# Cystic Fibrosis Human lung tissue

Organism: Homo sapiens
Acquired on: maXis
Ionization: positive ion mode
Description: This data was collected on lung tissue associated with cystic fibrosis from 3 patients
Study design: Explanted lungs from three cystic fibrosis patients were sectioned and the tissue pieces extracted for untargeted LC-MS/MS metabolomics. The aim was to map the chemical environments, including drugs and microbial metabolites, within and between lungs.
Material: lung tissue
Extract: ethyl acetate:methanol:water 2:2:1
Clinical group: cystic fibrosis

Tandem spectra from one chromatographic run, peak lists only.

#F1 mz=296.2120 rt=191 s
strong (>30%): 296.212
medium (5-30%): 158.118 114.090
weak (<5%): 198.180 159.122 123.119 116.072

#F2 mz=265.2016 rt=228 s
strong (>30%): 265.201 244.178
medium (5-30%): 245.188 235.174 214.172 207.162 206.168 198.154 159.116
weak (<5%): 100.079

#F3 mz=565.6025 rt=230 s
strong (>30%): 565.602 129.103
medium (5-30%): 547.326 415.170 409.204 262.141 258.152 240.131 226.119 215.138 213.084 209.090 147.113 102.058

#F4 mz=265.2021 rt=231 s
strong (>30%): 265.202 244.178
medium (5-30%): 256.193 235.172 207.160 198.155
weak (<5%): 245.181 214.167 211.145 206.169 205.161 201.150 157.101 145.099

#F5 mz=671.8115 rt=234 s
strong (>30%): 671.810
medium (5-30%): 669.672 600.277 598.266 549.753 500.233 432.197 382.186 369.674 285.136 257.133 235.119 218.109 110.073

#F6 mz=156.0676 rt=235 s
strong (>30%): 156.068
medium (5-30%): 130.068 115.049 114.039 109.046

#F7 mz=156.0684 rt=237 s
strong (>30%): 156.068
medium (5-30%): 122.057 116.056 115.050 114.041 108.034 102.041
weak (<5%): 130.070 121.045

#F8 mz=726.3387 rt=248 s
strong (>30%): 726.340 129.102
medium (5-30%): 585.253 545.196 544.201 536.308 423.217 406.224 294.178 258.139 244.129 241.136 240.133 226.118

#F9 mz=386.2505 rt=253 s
strong (>30%): 386.251
medium (5-30%): 158.119 116.072
weak (<5%): 116.107

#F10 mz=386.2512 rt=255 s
strong (>30%): 386.251
medium (5-30%): 158.116 116.106 116.077

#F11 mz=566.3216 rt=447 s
strong (>30%): 566.324 184.072
medium (5-30%): 508.246 507.249 383.253 146.981 121.102

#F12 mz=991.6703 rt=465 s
strong (>30%): 991.674 497.345 496.338 184.073
medium (5-30%): 518.320 498.347 478.328 459.244 104.109
weak (<5%): 479.326 258.108 185.076 125.000

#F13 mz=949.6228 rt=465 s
strong (>30%): 497.343 496.338
medium (5-30%): 519.318 518.322 498.346 478.325 459.251 184.073 104.110
weak (<5%): 520.330 499.346 479.335 185.078

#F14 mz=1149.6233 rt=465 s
strong (>30%): 1149.629 519.323 518.322 459.245
medium (5-30%): 1014.636 1013.647 520.325 496.331 460.250 104.108

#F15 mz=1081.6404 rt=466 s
strong (>30%): 1081.638 1013.653 519.322 518.320
medium (5-30%): 1015.661 1014.654 932.532 520.325 459.242 104.108
weak (<5%): 933.563

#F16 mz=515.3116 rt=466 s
strong (>30%): 459.247
medium (5-30%): 515.311 460.249 313.272 146.982 104.108
weak (<5%): 478.328 415.219

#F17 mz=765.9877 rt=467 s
strong (>30%): 518.321 459.246
medium (5-30%): 519.321 460.253 104.109
weak (<5%): 763.481 762.983 520.326 496.327 461.254 313.268 146.981

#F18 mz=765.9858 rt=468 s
strong (>30%): 518.322 459.247
medium (5-30%): 519.321 496.344 460.252 104.108
weak (<5%): 146.984

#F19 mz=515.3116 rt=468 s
strong (>30%): 459.247 146.981 104.108
medium (5-30%): 515.310 460.250 313.271
weak (<5%): 479.335 415.218 314.277 239.227

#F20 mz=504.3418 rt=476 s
strong (>30%): 504.342 502.285
medium (5-30%): 460.254 459.248 446.279 445.266 339.284 313.272 146.982 104.108
weak (<5%): 401.240 314.274 195.004 155.006

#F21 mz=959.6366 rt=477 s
strong (>30%): 522.355 184.072
medium (5-30%): 524.357 524.260 523.359 504.344 482.364 480.338 480.304 339.281 258.100 104.107

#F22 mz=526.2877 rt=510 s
strong (>30%): 526.285 524.370 184.073
medium (5-30%): 508.366 506.361 465.230 185.077 125.000 104.109
weak (<5%): 507.358 466.234 341.305 185.986 124.936

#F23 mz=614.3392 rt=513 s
strong (>30%): 546.351 487.276
medium (5-30%): 614.333 568.330 548.355 547.358 488.277 465.223 341.310 146.979 104.108

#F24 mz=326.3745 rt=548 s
strong (>30%): 326.375
medium (5-30%): 186.220
weak (<5%): 187.222

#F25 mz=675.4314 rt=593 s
strong (>30%): 675.431 349.210
medium (5-30%): 350.213 184.073
weak (<5%): 373.207

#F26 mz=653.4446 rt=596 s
strong (>30%): 349.210
medium (5-30%): 651.435 350.211 325.211
weak (<5%): 351.222

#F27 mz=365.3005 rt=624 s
strong (>30%): 365.300
weak (<5%): 301.217

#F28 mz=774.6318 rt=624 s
strong (>30%): 184.072
medium (5-30%): 774.639 772.608 771.590 185.076
weak (<5%): 770.580 146.981

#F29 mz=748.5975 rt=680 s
strong (>30%): 184.071
medium (5-30%): 748.602 605.540 200.952 185.076 146.984
weak (<5%): 746.581

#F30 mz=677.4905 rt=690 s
strong (>30%): 184.072
medium (5-30%): 677.499 675.540 472.907 338.340 336.922 321.320 200.949 185.075 125.000
weak (<5%): 540.879 339.346

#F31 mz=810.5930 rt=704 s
strong (>30%): 184.072
medium (5-30%): 810.585 808.574 387.292 361.272 337.270 207.999 185.076 146.979 124.998
weak (<5%): 605.550 338.274 311.255 226.946

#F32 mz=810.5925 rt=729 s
strong (>30%): 184.072
medium (5-30%): 810.604 623.501 361.274 339.287
weak (<5%): 669.494 624.495 387.289 340.290 313.274 203.185 185.078 146.983 124.998

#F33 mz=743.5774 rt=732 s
strong (>30%): 184.072
medium (5-30%): 743.569 741.558 683.496 472.901 337.271 313.264 200.950 185.077 146.982

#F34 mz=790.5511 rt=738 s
strong (>30%): 600.504 599.503 337.271 184.072
medium (5-30%): 788.615 601.506 340.290 339.286 338.274 314.274 313.271 203.177 195.001 185.075

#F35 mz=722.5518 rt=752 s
strong (>30%): 722.552 184.072
medium (5-30%): 720.590 667.439 521.462 313.270 185.072 146.981
weak (<5%): 719.583 718.577 549.477

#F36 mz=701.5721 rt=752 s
strong (>30%): 184.073
medium (5-30%): 682.559 520.509 264.266 146.982
weak (<5%): 683.560 521.511 283.279 282.273 265.268 252.265 185.075 124.999

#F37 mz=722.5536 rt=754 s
strong (>30%): 722.551 720.591 184.073
medium (5-30%): 667.432 549.488 543.443 521.461 185.078 149.134 146.982 125.002 121.106

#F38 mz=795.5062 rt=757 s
strong (>30%): 339.288 195.000
medium (5-30%): 795.501 793.493 792.480 726.509 602.519 459.246 340.289 337.269 198.974 184.071 133.099 121.103

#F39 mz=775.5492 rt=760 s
strong (>30%): 339.286 184.071
medium (5-30%): 773.562 772.619 772.500 340.289 313.275 285.240 285.012 223.066 185.075 146.980
weak (<5%): 772.553 489.242

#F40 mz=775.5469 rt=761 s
strong (>30%): 339.287 184.072
medium (5-30%): 773.637 772.635 772.537 771.507 489.227 434.234 433.234 371.091 340.295 313.265 146.981 124.999

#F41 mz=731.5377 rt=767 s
strong (>30%): 184.072
medium (5-30%): 731.538 729.518 727.511 339.288 185.076
weak (<5%): 728.521 523.459 522.445 340.287 313.270 124.999

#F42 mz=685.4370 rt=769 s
strong (>30%): 685.439
medium (5-30%): 666.454 665.459 664.461 553.327 498.298 497.271 496.276 184.073
weak (<5%): 609.396 608.405 551.345 440.206

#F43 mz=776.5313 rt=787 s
strong (>30%): 184.072
medium (5-30%): 774.629 773.526 772.544 752.518 726.518 589.517 571.484 361.283 341.297 339.287 174.951 146.980

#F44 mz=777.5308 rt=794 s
strong (>30%): 184.072
medium (5-30%): 185.077 146.979
weak (<5%): 777.521 775.537 752.509 603.519 590.516 589.504 361.272 195.000 124.998

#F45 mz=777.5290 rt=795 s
strong (>30%): 184.072
medium (5-30%): 185.075 146.984
weak (<5%): 777.527 775.544 774.520 773.516 752.513 124.999

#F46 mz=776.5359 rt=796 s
strong (>30%): 184.072
medium (5-30%): 776.536 773.504 772.520 753.522 752.512 339.297 195.002 146.984 125.001
weak (<5%): 774.603 578.527 135.008

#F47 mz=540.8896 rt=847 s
strong (>30%): 521.511 520.508 265.271 264.267
medium (5-30%): 522.515 502.501 404.923 336.925 283.277 282.278 252.265 200.951
weak (<5%): 491.505 266.275

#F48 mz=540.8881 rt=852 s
strong (>30%): 520.509 336.924 264.266
medium (5-30%): 522.508 521.509 502.493 491.484 283.280 282.278 268.933 265.269 252.264 226.946 200.949

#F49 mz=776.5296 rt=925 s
strong (>30%): 184.073
medium (5-30%): 773.617 772.615 772.526 725.559 596.465 595.471 574.488 573.484 542.479 185.072 146.982

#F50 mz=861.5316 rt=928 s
strong (>30%): 858.598 184.074
medium (5-30%): 859.602 791.535 727.567 726.555 725.556 667.478 666.487 544.493 543.488 542.487 185.076 146.981

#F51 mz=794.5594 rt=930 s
strong (>30%): 794.568 725.555 184.073
medium (5-30%): 792.559 791.571 790.547 778.546 726.569 666.476 543.492 542.483 186.072 185.075 146.980

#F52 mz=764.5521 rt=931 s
strong (>30%): 184.072
medium (5-30%): 764.552 762.503 761.638 727.554 726.563 725.555 703.570 626.505 625.521 542.499 185.070 164.009 146.980

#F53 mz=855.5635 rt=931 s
strong (>30%): 184.072
medium (5-30%): 855.564 671.499 146.984
weak (<5%): 795.496 672.520 649.508 125.001

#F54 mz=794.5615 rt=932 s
strong (>30%): 184.071
medium (5-30%): 794.569 791.574 726.551 725.552 666.474 543.500 542.491 185.078 146.982
weak (<5%): 779.530 778.530 727.562 186.080

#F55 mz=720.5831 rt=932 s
strong (>30%): 720.589 184.072
medium (5-30%): 718.540 583.508 577.514 576.504 575.498 542.481 438.308 364.261 361.268 266.282 185.076
weak (<5%): 125.001

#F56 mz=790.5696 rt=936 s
strong (>30%): 184.072
medium (5-30%): 790.576 788.609 787.678 778.539 726.553 725.553 666.481 542.489 185.075 146.981 125.002
weak (<5%): 786.561 543.486

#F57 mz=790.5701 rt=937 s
strong (>30%): 184.073
medium (5-30%): 790.573 788.623 787.654 778.532 725.549 542.492 146.981 125.001
weak (<5%): 779.542 756.557 666.475 621.487 185.074

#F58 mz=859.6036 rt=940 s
strong (>30%): 184.073
medium (5-30%): 859.597 856.583 855.573 727.555 726.561 725.549 666.479 542.491 185.075
weak (<5%): 756.549 543.486 124.996

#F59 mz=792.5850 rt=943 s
strong (>30%): 184.073
medium (5-30%): 792.586 790.571 778.532 726.564 725.558 542.486 185.077 146.981 124.999
weak (<5%): 783.567 782.568 752.523 666.480

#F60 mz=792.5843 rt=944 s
strong (>30%): 184.072
medium (5-30%): 792.589 790.569 782.566 726.562 725.559 146.981
weak (<5%): 789.594 783.569 778.535 621.482 542.492 186.078 185.074

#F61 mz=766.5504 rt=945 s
strong (>30%): 184.072
medium (5-30%): 766.555 764.547 752.515 725.554 625.518 542.490 185.073 167.972 146.981
weak (<5%): 726.555 626.521 569.461 164.008

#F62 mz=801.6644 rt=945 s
strong (>30%): 621.481 184.073 146.981
medium (5-30%): 799.666 745.468 725.543 622.485 599.498 489.231 441.232 313.270 239.238 203.181 185.078

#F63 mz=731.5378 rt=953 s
strong (>30%): 184.072
medium (5-30%): 731.536 124.999
weak (<5%): 727.568 185.075

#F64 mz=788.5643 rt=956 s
strong (>30%): 184.073
medium (5-30%): 785.577 784.577 186.077 185.075
weak (<5%): 786.589 146.981 125.002

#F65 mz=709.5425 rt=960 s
strong (>30%): 707.539 706.535 184.073
medium (5-30%): 185.075
weak (<5%): 125.001

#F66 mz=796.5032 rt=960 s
strong (>30%): 782.564 184.072
medium (5-30%): 794.565 793.590 792.584 784.576 783.572 745.481 726.559 725.560 621.481 186.073 185.077 146.980

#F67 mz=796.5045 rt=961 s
strong (>30%): 782.569 184.072
medium (5-30%): 796.511 793.592 792.584 784.572 783.567 728.515 726.556 725.561 622.482 621.482 146.981 124.999

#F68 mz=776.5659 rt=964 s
strong (>30%): 184.072
medium (5-30%): 776.562 774.628 773.526 772.611 772.530 755.540 728.523 725.546 622.486 387.289 185.073 146.983 124.998

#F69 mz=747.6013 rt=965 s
strong (>30%): 184.072
medium (5-30%): 747.601 745.562 744.563 610.516 609.514 602.520 390.274 387.288 364.250 361.272 185.077
weak (<5%): 203.176 133.102

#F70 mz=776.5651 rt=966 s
strong (>30%): 184.072
medium (5-30%): 776.561 774.620 773.607 772.635 772.524 754.533 729.529 728.521 726.569 725.542 542.489 185.078 146.983

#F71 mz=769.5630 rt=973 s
strong (>30%): 184.072
medium (5-30%): 767.568 755.530 754.528 733.549 732.559 729.515 728.518 707.543 706.534 627.528 621.485 185.075 146.981

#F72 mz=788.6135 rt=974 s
strong (>30%): 184.073
medium (5-30%): 788.618 785.577 784.572 754.530 186.076 185.077
weak (<5%): 786.587 755.548 732.552 651.535 601.519 187.082 146.978

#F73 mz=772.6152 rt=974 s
strong (>30%): 184.072
medium (5-30%): 772.617 770.576 770.538 754.532 733.561 732.557 729.515 728.515 707.537 628.529 185.077 146.981 125.001

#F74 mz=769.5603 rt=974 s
strong (>30%): 184.072
medium (5-30%): 766.568 755.541 754.532 732.550 729.523 728.517 707.538 706.534 628.539 627.527 146.982
weak (<5%): 733.547 185.075

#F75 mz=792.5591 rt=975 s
strong (>30%): 184.072
medium (5-30%): 792.560 790.574 789.618 788.613 754.531 732.557 728.511 651.542 647.497 523.475 185.078 146.981 125.000

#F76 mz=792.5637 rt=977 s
strong (>30%): 184.073
medium (5-30%): 792.566 790.578 789.637 783.585 782.570 755.546 754.538 733.554 732.547 728.528 651.536 523.466 146.982

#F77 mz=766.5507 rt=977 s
strong (>30%): 184.074
medium (5-30%): 763.607 755.545 754.539 733.558 732.555 728.526 706.539 627.527 621.490 571.470 185.080 146.982
weak (<5%): 707.538

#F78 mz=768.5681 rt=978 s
strong (>30%): 184.074 146.982
medium (5-30%): 768.564 766.573 755.537 754.537 732.559 728.519 707.551 706.535 627.535 185.075
weak (<5%): 729.524 628.547

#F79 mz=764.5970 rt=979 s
strong (>30%): 184.073
medium (5-30%): 762.597 754.539 732.544 729.524 728.524 185.076 146.984 125.000
weak (<5%): 760.578 706.545 627.535 621.494 571.470

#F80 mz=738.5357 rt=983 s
strong (>30%): 735.560 734.553 185.074 184.071
medium (5-30%): 736.566 729.506 728.516 361.270 186.076 146.983 125.000
weak (<5%): 738.533 733.531 549.492

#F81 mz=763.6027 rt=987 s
strong (>30%): 184.073
medium (5-30%): 763.599 761.583 760.571 759.572 186.076 185.075 125.002
weak (<5%): 755.543 754.536 732.546 706.539 146.980 98.986

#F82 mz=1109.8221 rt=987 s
strong (>30%): 755.536 754.536 184.073
medium (5-30%): 781.555 780.557 760.582 733.553 732.551 729.518 728.526 726.556 706.535 695.461 146.980

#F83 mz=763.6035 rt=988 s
strong (>30%): 184.073
medium (5-30%): 763.605 761.576 760.581 759.571 186.078 185.074
weak (<5%): 754.536 728.518 706.544 571.455 146.980 124.999 98.983

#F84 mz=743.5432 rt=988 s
strong (>30%): 732.552 184.072
medium (5-30%): 734.558 733.553 730.528 729.523 728.513 696.472 695.458 572.473 571.466 549.482 185.079 146.981

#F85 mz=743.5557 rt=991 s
strong (>30%): 732.558 184.074
medium (5-30%): 743.567 734.560 733.559 728.528 695.465 601.523 572.471 571.474 549.490 185.075 146.983
weak (<5%): 735.561

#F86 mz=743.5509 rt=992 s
strong (>30%): 732.553 184.073
medium (5-30%): 733.558 728.517 571.477 549.491 185.074 146.981
weak (<5%): 734.552 729.518 706.546 695.483 601.524 121.101

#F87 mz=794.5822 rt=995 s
strong (>30%): 184.072
medium (5-30%): 794.592 792.589 791.536 790.554 754.538 733.562 732.549 728.512 651.531 606.551 605.548 185.079 146.981

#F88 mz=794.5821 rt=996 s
strong (>30%): 184.074
medium (5-30%): 794.582 792.591 780.553 733.573 732.555 651.525 606.556 605.547 523.473 185.077 146.980
weak (<5%): 728.516 186.082

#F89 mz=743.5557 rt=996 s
strong (>30%): 184.073
medium (5-30%): 733.556 732.550 729.526 728.517 571.471 313.278 185.077 146.982 124.998
weak (<5%): 734.565 706.527 572.473 549.486

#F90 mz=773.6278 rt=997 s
strong (>30%): 184.072
medium (5-30%): 773.623 770.568 770.514 759.562 758.571 754.542 732.556 728.517 628.530 598.482 461.201 185.077 146.980

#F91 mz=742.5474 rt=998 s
strong (>30%): 732.550 184.072
medium (5-30%): 734.563 733.550 729.530 728.515 706.524 571.466 146.981 125.000
weak (<5%): 725.559 602.526 549.483 545.453
